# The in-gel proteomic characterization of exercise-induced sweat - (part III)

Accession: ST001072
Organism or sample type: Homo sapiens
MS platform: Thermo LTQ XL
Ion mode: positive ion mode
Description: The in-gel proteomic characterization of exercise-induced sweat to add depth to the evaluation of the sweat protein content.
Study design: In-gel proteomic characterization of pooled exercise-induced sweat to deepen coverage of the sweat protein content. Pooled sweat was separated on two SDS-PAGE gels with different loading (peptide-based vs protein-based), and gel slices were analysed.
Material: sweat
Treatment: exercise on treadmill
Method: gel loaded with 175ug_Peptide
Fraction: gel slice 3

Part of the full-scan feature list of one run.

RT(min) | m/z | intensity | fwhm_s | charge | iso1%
12.94 | 708.841 | 1.8e4 | 116 | - | -
12.94 | 884.765 | 1.5e4 | 35 | - | -
12.94 | 1104.774 | 1.4e4 | 75 | - | -
12.94 | 524.901 | 9.7e3 | 53 | - | -
12.94 | 410.914 | 7.4e3 | 71 | - | -
12.94 | 946.804 | 7.0e3 | 61 | - | -
12.94 | 816.845 | 6.4e3 | 24 | - | -
12.94 | 452.881 | 6.2e3 | 14 | - | -
12.94 | 421.004 | 5.3e3 | 7 | - | -
12.94 | 764.761 | 5.3e3 | 61 | - | -
12.94 | 725.868 | 4.8e3 | 13 | - | -
12.97 | 1020.740 | 1.0e4 | 63 | - | -
12.97 | 577.899 | 9.5e3 | 62 | - | -
12.97 | 703.809 | 8.5e3 | 48 | - | -
12.97 | 1036.713 | 6.2e3 | 28 | - | -
12.97 | 897.735 | 5.0e3 | 14 | - | -
12.97 | 568.828 | 4.6e3 | 9 | - | -
12.99 | 702.865 | 1.0e4 | 54 | - | -
12.99 | 900.738 | 7.4e3 | 66 | - | -
12.99 | 620.828 | 5.6e3 | 30 | - | -
12.99 | 525.848 | 5.2e3 | 59 | - | -
13.01 | 754.806 | 1.1e4 | 77 | - | -
13.01 | 567.834 | 9.0e3 | 73 | - | -
13.01 | 454.902 | 7.4e3 | 118 | - | -
13.01 | 557.833 | 6.1e3 | 34 | - | -
13.01 | 581.891 | 5.8e3 | 45 | - | -
13.01 | 756.798 | 5.4e3 | 16 | - | -
13.01 | 814.816 | 5.3e3 | 19 | - | -
13.01 | 1364.690 | 4.9e3 | 22 | - | -
13.04 | 566.890 | 8.5e3 | 71 | - | -
13.04 | 1027.690 | 4.7e3 | 17 | - | -
13.06 | 566.830 | 8.8e3 | 41 | - | -
13.06 | 466.876 | 4.3e3 | 12 | - | -
13.11 | 968.798 | 1.7e4 | 86 | - | -
13.11 | 718.838 | 7.7e3 | 15 | - | -
13.11 | 614.811 | 6.8e3 | 55 | - | -
13.11 | 702.806 | 4.3e3 | 15 | - | -
13.11 | 791.782 | 4.1e3 | 14 | - | -
13.11 | 642.801 | 3.0e3 | 15 | - | -
13.13 | 726.853 | 5.7e3 | 37 | - | -
13.13 | 1041.743 | 4.8e3 | 9 | - | -
13.15 | 376.900 | 1.4e4 | 125 | - | -
13.15 | 917.801 | 8.8e3 | 69 | - | -
13.15 | 1114.730 | 8.6e3 | 81 | - | -
13.15 | 1172.689 | 7.1e3 | 9 | - | -
13.15 | 588.838 | 5.2e3 | 18 | - | -
13.17 | 1234.731 | 1.5e4 | 63 | - | -
13.17 | 1166.673 | 7.4e3 | 34 | - | -
13.17 | 1017.738 | 5.0e3 | 15 | - | -
13.19 | 394.905 | 1.1e4 | 29 | - | -
13.19 | 697.851 | 8.2e3 | 64 | - | -
13.21 | 431.918 | 1.2e4 | 125 | - | -
13.21 | 890.782 | 7.2e3 | 42 | - | -
13.21 | 484.853 | 6.5e3 | 25 | - | -
13.21 | 1521.917 | 6.4e3 | 12 | - | -
13.21 | 875.746 | 6.2e3 | 12 | - | -
13.21 | 830.783 | 4.6e3 | 9 | - | -
13.23 | 618.831 | 2.1e4 | 114 | - | -
13.23 | 860.789 | 1.1e4 | 39 | - | -
13.23 | 1108.712 | 8.6e3 | 75 | - | -
13.23 | 722.852 | 8.2e3 | 41 | - | -
13.23 | 1014.723 | 7.0e3 | 19 | - | -
13.23 | 724.814 | 7.0e3 | 31 | - | -
13.23 | 586.876 | 6.9e3 | 90 | - | -
13.23 | 706.803 | 6.6e3 | 14 | - | -
13.23 | 553.855 | 5.4e3 | 45 | - | -
13.23 | 713.875 | 5.0e3 | 17 | - | -
13.23 | 864.770 | 3.2e3 | 19 | - | -
13.29 | 612.814 | 1.1e4 | 121 | - | -
13.29 | 978.754 | 1.0e4 | 96 | - | -
13.29 | 617.812 | 5.9e3 | 14 | - | -
13.32 | 561.876 | 1.2e4 | 74 | - | -
13.32 | 816.845 | 5.9e3 | 11 | - | -
13.35 | 959.740 | 5.4e3 | 12 | - | -
13.35 | 668.832 | 4.2e3 | 29 | - | -
13.35 | 750.784 | 3.5e3 | 16 | - | -
13.38 | 712.821 | 1.2e4 | 111 | - | -
13.38 | 838.839 | 5.3e3 | 16 | - | -
13.40 | 470.886 | 6.6e3 | 20 | - | -
13.40 | 628.787 | 6.5e3 | 40 | - | -
13.42 | 446.888 | 1.7e4 | 121 | - | -
13.42 | 614.812 | 5.4e3 | 17 | - | -
13.42 | 403.852 | 5.1e3 | 9 | - | -
13.47 | 498.828 | 8.2e3 | 140 | - | -
13.47 | 536.833 | 6.4e3 | 22 | - | -
13.50 | 1163.669 | 6.9e3 | 47 | - | -
13.50 | 846.790 | 4.6e3 | 10 | - | -
13.52 | 1156.716 | 8.5e3 | 102 | - | -
13.52 | 993.714 | 4.0e3 | 11 | - | -
13.54 | 833.767 | 6.3e3 | 23 | - | -
13.54 | 722.852 | 6.2e3 | 16 | - | -
13.54 | 816.847 | 4.8e3 | 11 | - | -
13.56 | 734.845 | 7.7e3 | 100 | - | -
13.56 | 430.853 | 5.8e3 | 13 | - | -
13.56 | 1036.712 | 5.5e3 | 16 | - | -
13.56 | 669.786 | 3.6e3 | 17 | - | -
13.58 | 578.845 | 5.6e3 | 24 | - | -
13.63 | 619.807 | 7.0e3 | 59 | - | -
13.63 | 830.783 | 5.8e3 | 14 | - | -
13.63 | 586.876 | 4.7e3 | 17 | - | -
13.69 | 702.805 | 6.8e3 | 33 | - | -
13.69 | 850.834 | 5.0e3 | 10 | - | -
13.69 | 515.892 | 4.8e3 | 22 | - | -
13.69 | 819.721 | 4.1e3 | 10 | - | -
13.69 | 545.897 | 4.0e3 | 15 | - | -
13.71 | 832.763 | 5.2e3 | 10 | - | -
13.71 | 588.838 | 5.1e3 | 25 | - | -
13.74 | 470.887 | 5.5e3 | 12 | - | -
13.74 | 775.808 | 5.5e3 | 53 | - | -
13.74 | 631.800 | 5.1e3 | 14 | - | -
13.75 | 911.784 | 7.4e3 | 30 | - | -
13.75 | 1166.672 | 6.2e3 | 19 | - | -
13.75 | 727.783 | 5.9e3 | 11 | - | -
13.75 | 552.938 | 4.6e3 | 16 | - | -
13.75 | 726.827 | 4.4e3 | 11 | - | -
13.75 | 561.817 | 3.9e3 | 13 | - | -
13.77 | 575.848 | 5.1e3 | 14 | - | -
13.79 | 881.763 | 8.5e3 | 119 | - | -
13.84 | 787.750 | 5.9e3 | 26 | - | -
13.88 | 553.855 | 5.8e3 | 24 | - | -
13.91 | 738.772 | 4.1e3 | 15 | - | -
13.96 | 557.832 | 7.5e3 | 79 | - | -
13.96 | 763.798 | 6.3e3 | 27 | - | -
13.96 | 857.742 | 6.1e3 | 38 | - | -
14.01 | 745.748 | 5.1e3 | 22 | - | -
14.01 | 745.788 | 4.4e3 | 16 | - | -
14.01 | 535.850 | 3.5e3 | 22 | - | -
14.03 | 588.838 | 5.7e3 | 18 | - | -
14.03 | 734.845 | 5.6e3 | 33 | - | -
14.03 | 1521.928 | 4.4e3 | 13 | - | -
14.03 | 938.691 | 4.2e3 | 16 | - | -
14.06 | 352.898 | 1.5e4 | 11 | - | -
14.06 | 1020.739 | 6.0e3 | 20 | - | -
14.06 | 812.763 | 4.3e3 | 18 | - | -
14.06 | 442.908 | 4.2e3 | 13 | - | -
14.09 | 900.737 | 7.8e3 | 75 | - | -
14.09 | 875.746 | 7.2e3 | 17 | - | -
14.09 | 578.884 | 4.0e3 | 11 | - | -
14.14 | 806.747 | 4.4e3 | 15 | - | -
14.19 | 700.826 | 6.3e3 | 38 | - | -
14.21 | 1147.698 | 7.2e3 | 15 | - | -
14.21 | 631.801 | 4.1e3 | 18 | - | -
14.23 | 440.870 | 6.7e3 | 30 | - | -
14.23 | 403.852 | 6.0e3 | 44 | - | -
14.23 | 959.742 | 4.2e3 | 18 | - | -
14.25 | 586.876 | 5.1e3 | 12 | - | -
14.27 | 874.746 | 5.6e3 | 49 | - | -
14.30 | 421.004 | 5.9e3 | 66 | - | -
14.30 | 713.794 | 4.5e3 | 15 | - | -
14.30 | 602.846 | 4.2e3 | 17 | - | -
14.30 | 442.908 | 4.1e3 | 16 | - | -
14.30 | 674.854 | 4.1e3 | 19 | - | -
14.30 | 625.785 | 3.8e3 | 17 | - | -
14.34 | 844.816 | 5.4e3 | 16 | - | -
14.37 | 620.827 | 4.5e3 | 16 | - | -
14.37 | 765.738 | 4.5e3 | 22 | - | -
14.45 | 696.787 | 4.2e3 | 19 | - | -
14.47 | 750.763 | 4.4e3 | 11 | - | -
14.57 | 430.854 | 9.6e3 | 107 | - | -
14.57 | 891.718 | 5.7e3 | 8 | - | -
14.57 | 749.767 | 5.5e3 | 10 | - | -
14.57 | 787.750 | 5.0e3 | 18 | - | -
14.57 | 578.884 | 4.5e3 | 10 | - | -
14.59 | 487.824 | 4.7e3 | 12 | - | -
14.64 | 588.839 | 6.8e3 | 82 | - | -
14.64 | 763.799 | 5.7e3 | 26 | - | -
14.64 | 1150.697 | 4.0e3 | 24 | - | -
14.64 | 429.090 | 3.8e3 | 17 | - | -
14.64 | 360.029 | 3.7e3 | 10 | - | -
14.64 | 602.847 | 3.5e3 | 9 | - | -
14.64 | 591.808 | 3.1e3 | 11 | - | -
14.67 | 628.786 | 7.1e3 | 54 | - | -
14.69 | 823.766 | 9.4e3 | 21 | - | -
14.69 | 745.788 | 5.5e3 | 22 | - | -
14.69 | 403.852 | 4.9e3 | 32 | - | -
14.69 | 634.803 | 4.0e3 | 13 | - | -
14.69 | 540.814 | 3.8e3 | 13 | - | -
14.69 | 682.911 | 3.4e3 | 14 | - | -
14.72 | 440.870 | 7.0e3 | 43 | - | -
14.72 | 705.800 | 5.8e3 | 27 | - | -
14.74 | 577.900 | 6.4e3 | 62 | - | -
14.79 | 566.829 | 1.0e4 | 95 | - | -
14.79 | 761.760 | 7.2e3 | 107 | - | -
14.82 | 907.689 | 6.2e3 | 20 | - | -
14.82 | 1104.774 | 5.9e3 | 20 | - | -
14.82 | 570.828 | 3.8e3 | 12 | - | -
14.84 | 566.890 | 5.7e3 | 28 | - | -
14.84 | 362.854 | 3.1e3 | 15 | - | -
14.87 | 515.892 | 3.6e3 | 10 | - | -
14.89 | 582.802 | 6.1e3 | 15 | - | -
14.89 | 625.784 | 5.9e3 | 10 | - | -
14.89 | 436.871 | 4.0e3 | 11 | - | -
14.91 | 400.985 | 5.4e3 | 27 | - | -
14.91 | 586.876 | 5.1e3 | 14 | - | -
14.91 | 734.845 | 4.2e3 | 22 | - | -
14.94 | 553.855 | 5.3e3 | 59 | - | -
14.94 | 745.748 | 4.4e3 | 19 | - | -
14.94 | 581.891 | 4.1e3 | 25 | - | -
14.96 | 517.845 | 4.9e3 | 17 | - | -
14.98 | 872.706 | 5.8e3 | 31 | - | -
